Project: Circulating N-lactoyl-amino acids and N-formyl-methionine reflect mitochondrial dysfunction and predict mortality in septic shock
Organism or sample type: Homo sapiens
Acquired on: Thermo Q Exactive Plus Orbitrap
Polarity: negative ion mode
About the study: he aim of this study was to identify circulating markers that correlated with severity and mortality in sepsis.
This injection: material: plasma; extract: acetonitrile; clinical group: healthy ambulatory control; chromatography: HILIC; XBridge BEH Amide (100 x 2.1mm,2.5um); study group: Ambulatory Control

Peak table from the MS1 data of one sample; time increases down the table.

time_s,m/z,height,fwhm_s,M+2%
456,182.032,4.4e5,110,-
456,223.118,2.5e4,8,-
457,204.971,2.0e5,64,-
457,142.996,8.4e4,70,-
459,114.980,7.2e4,253,-
459,196.984,7.0e4,59,-
459,286.917,3.9e4,56,-
460,183.016,7.7e4,97,-
461,181.010,5.9e5,67,-
461,182.989,5.7e4,64,-
461,164.978,4.1e4,67,-
461,116.960,4.1e4,170,-
461,213.002,3.6e4,64,-
462,263.013,1.4e5,54,-
462,345.015,6.8e4,53,-
462,380.935,4.9e4,42,-
462,426.961,3.1e4,57,-
464,100.986,2.4e5,287,-
464,143.991,2.5e4,44,-
465,91.030,2.1e5,30,-
465,183.035,2.7e4,109,-
465,462.939,2.5e4,35,-
466,116.973,5.2e4,54,-
466,410.988,4.2e4,53,-
466,368.976,4.1e4,49,-
466,80.917,2.5e4,59,-
468,220.945,1.4e5,59,-
468,328.985,1.1e5,55,-
468,305.023,7.3e4,57,-
468,278.987,4.1e4,58,-
468,387.027,3.3e4,45,-
468,360.934,3.0e4,40,-
469,364.961,7.0e4,43,-
469,313.931,4.2e4,35,-
469,476.989,2.5e4,48,-
470,200.986,9.7e4,61,-
470,344.959,7.5e4,54,-
472,310.902,5.0e4,31,-
472,200.955,4.1e4,41,-
473,282.958,1.5e5,43,-
